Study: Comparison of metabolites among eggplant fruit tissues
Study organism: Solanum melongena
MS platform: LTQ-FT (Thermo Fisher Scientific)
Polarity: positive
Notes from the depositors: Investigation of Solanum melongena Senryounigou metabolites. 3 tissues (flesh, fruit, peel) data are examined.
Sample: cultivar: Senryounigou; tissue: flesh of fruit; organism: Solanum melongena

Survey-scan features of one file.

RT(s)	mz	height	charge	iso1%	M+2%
215	1147.669	2.7e2	-	-	-
215	1125.680	2.4e2	-	-	-
218	551.373	4.7e2	-	-	-
218	551.364	4.3e2	-	-	-
218	810.309	3.4e2	-	-	-
218	376.064	2.2e2	-	-	-
221	810.396	1.1e3	-	-	-
221	189.015	4.2e2	-	-	-
221	1118.897	2.9e2	-	-	-
225	376.019	1.1e3	-	-	-
225	198.187	3.4e2	-	-	-
225	1361.268	3.1e2	-	-	-
225	1120.692	3.0e2	-	-	-
225	379.045	2.7e2	-	-	-
228	249.206	1.2e3	-	-	-
228	1119.779	8.6e2	-	-	-
228	610.247	4.5e2	-	-	-
228	405.185	3.6e2	-	-	-
228	540.626	3.4e2	-	-	-
228	379.029	3.2e2	-	-	-
228	377.032	3.1e2	-	-	-
231	266.233	7.8e2	-	-	-
231	304.628	2.7e2	-	-	-
231	469.338	2.6e2	-	-	-
231	609.218	2.1e2	-	-	-
234	405.197	6.8e2	-	-	-
234	1119.641	5.9e2	-	-	-
234	378.054	3.4e2	-	-	-
234	559.855	3.1e2	-	-	-
234	810.810	3.0e2	-	-	-
234	610.269	3.0e2	-	-	-
234	324.202	2.3e2	-	-	-
237	811.330	4.3e2	-	-	-
240	308.001	5.1e2	-	-	-
240	1119.603	3.2e2	-	-	-
243	392.287	5.8e2	-	-	-
243	391.295	5.3e2	-	-	-
246	1147.810	5.4e2	-	-	-
246	811.004	2.6e2	-	-	-
249	405.448	6.3e2	-	-	-
249	188.017	3.9e2	-	-	-
249	625.291	3.6e2	-	-	-
249	203.094	2.9e2	-	-	-
253	324.207	9.5e2	-	-	-
253	811.354	4.4e2	-	-	-
253	812.422	4.3e2	-	-	-
253	625.305	3.8e2	-	-	-
253	551.833	3.8e2	-	-	-
253	610.213	3.4e2	-	-	-
256	469.354	1.3e3	-	-	-
256	378.016	9.8e2	-	-	-
256	1120.783	4.4e2	-	-	-
256	608.774	4.1e2	-	-	-
256	551.812	2.6e2	-	-	-
259	811.879	3.8e2	-	-	-
259	188.018	3.7e2	-	-	-
259	1123.551	2.4e2	-	-	-
262	381.036	8.9e2	-	-	-
265	266.227	2.6e2	-	-	-
265	1119.858	2.4e2	-	-	-
265	611.263	2.2e2	-	-	-
268	552.355	7.5e2	-	-	-
268	405.197	6.1e2	-	-	-
268	380.012	3.5e2	-	-	-
268	377.046	2.7e2	-	-	-
271	470.358	5.5e2	-	-	-
271	391.264	3.4e2	-	-	-
271	391.269	3.3e2	-	-	-
275	1103.753	4.1e2	-	-	-
275	550.829	3.4e2	-	-	-
288	265.021	2.0e3	-	-	-
291	265.009	2.5e3	-	-	-
293	562.851	1.8e3	-	-	-
295	192.065	2.3e3	-	-	-
295	192.058	1.2e3	-	-	-
306	1212.780	2.0e3	-	-	-
309	1118.727	2.6e3	1	68	-
309	391.285	1.9e3	-	-	-
309	609.308	1.2e3	-	-	-
309	378.025	1.1e3	-	-	-
309	294.264	7.5e2	-	-	-
309	378.045	5.1e2	-	-	-
312	810.372	1.3e3	2	95	-
312	810.441	1.1e3	2	85	-
312	609.267	1.1e3	-	-	-
312	376.048	1.0e3	-	-	-
312	810.394	7.4e2	-	-	-
312	810.461	6.9e2	2	114	-
315	378.041	1.1e3	-	-	-
315	376.043	1.1e3	-	-	-
315	1101.746	9.7e2	-	-	-
315	1101.783	7.7e2	1	81	-
317	376.032	8.4e2	-	-	-
328	1139.565	2.8e3	-	-	-
328	569.805	1.2e3	-	-	-
330	429.240	2.3e3	-	-	-
330	290.840	1.8e3	-	-	-
330	569.830	1.7e3	-	-	-
333	287.162	2.4e3	-	-	-
333	208.884	1.5e3	-	-	-
335	1140.574	2.4e3	-	-	-
335	290.854	2.0e3	-	-	-
337	374.799	2.7e3	-	-	-
337	710.690	2.4e3	-	-	-
355	147.073	2.4e3	-	-	-
373	705.184	2.8e3	-	-	-
373	487.150	2.3e3	-	-	-
373	487.175	2.3e3	-	-	-
373	391.283	1.9e3	-	-	-
373	490.195	9.3e2	-	-	-
375	649.177	2.3e3	-	-	-
375	342.130	2.0e3	-	-	-
375	204.086	1.6e3	-	-	-
375	361.134	1.2e3	-	-	-
375	487.156	1.2e3	-	-	-
377	325.127	2.5e3	-	-	-
377	204.087	1.8e3	-	-	-
377	162.550	1.3e3	-	-	-
379	864.319	2.8e3	-	-	-
386	203.150	2.4e3	-	-	-
386	360.137	2.0e3	-	-	-
386	981.475	1.8e3	-	-	-
388	702.233	2.8e3	1	50	-
388	343.123	2.7e3	-	-	-
388	446.187	2.1e3	-	-	-
388	723.233	1.7e3	1	53	-
388	381.094	1.1e3	-	-	-
388	381.065	9.8e2	-	-	-
388	235.176	9.7e2	-	-	-
388	1065.357	8.0e2	-	-	-
388	1101.575	7.9e2	-	-	-
390	667.230	1.8e3	-	-	-
390	489.192	1.8e3	-	-	-
390	360.163	1.7e3	-	-	-
390	381.059	1.3e3	-	-	-
390	1101.781	1.3e3	1	60	-
390	180.073	1.2e3	-	-	-
393	360.159	2.5e3	1	29	-
393	379.039	1.7e3	-	-	-
393	1101.746	1.3e3	-	-	-
393	351.125	1.2e3	-	-	-
393	235.184	1.0e3	-	-	-
393	190.537	1.0e3	-	-	-
393	702.317	7.7e2	-	-	-
395	723.161	2.2e3	-	-	-
395	723.217	2.1e3	-	-	-
395	381.074	1.7e3	-	-	-
395	383.078	1.5e3	-	-	-
395	723.126	1.2e3	-	-	-
395	1139.702	1.1e3	-	-	-
395	376.024	9.5e2	-	-	-
395	1140.615	7.6e2	-	-	-
397	378.016	1.2e3	-	-	-
397	376.019	9.9e2	-	-	-
400	1102.750	1.1e3	-	-	-
408	376.032	8.0e2	-	-	-
410	391.285	2.7e3	-	-	-
410	376.028	1.3e3	-	-	-
410	1139.613	1.2e3	-	-	-
410	810.462	8.8e2	-	-	-
416	376.053	7.7e2	-	-	-
418	810.826	1.8e3	-	-	-
418	1102.617	1.2e3	-	-	-
418	610.249	1.1e3	-	-	-
424	810.896	8.8e2	-	-	-
429	378.045	9.1e2	-	-	-
432	236.184	8.7e2	-	-	-
435	1139.703	1.4e3	-	-	-
435	198.185	8.0e2	-	-	-
435	235.173	7.6e2	-	-	-
435	391.274	7.3e2	-	-	-
435	380.022	7.2e2	-	-	-
438	609.267	1.5e3	-	-	-
438	540.612	1.2e3	-	-	-
438	376.019	1.1e3	-	-	-
438	1139.742	1.1e3	1	62	-
438	1104.713	9.6e2	-	-	-
438	249.206	9.5e2	-	-	-
438	611.287	8.9e2	-	-	-
440	391.288	1.8e3	-	-	-
440	379.045	4.7e2	-	-	-
443	324.207	1.1e3	-	-	-
443	1118.813	1.0e3	1	73	-
443	235.177	9.8e2	-	-	-
443	607.266	6.1e2	-	-	-
446	230.990	2.6e3	-	-	-
446	906.429	2.2e3	2	87	-
446	379.039	1.8e3	-	-	-
446	210.061	1.5e3	-	-	-
446	376.032	1.0e3	-	-	-
446	1101.577	8.7e2	-	-	-
446	1124.687	7.4e2	-	-	-
449	1118.774	1.1e3	1	71	-
449	1119.695	9.1e2	-	-	-
449	1103.674	6.5e2	-	-	-
449	811.329	3.8e2	-	-	-
452	381.036	1.1e3	-	-	-
452	625.291	7.3e2	-	-	-
455	436.343	9.1e2	-	-	-
455	378.050	6.5e2	-	-	-
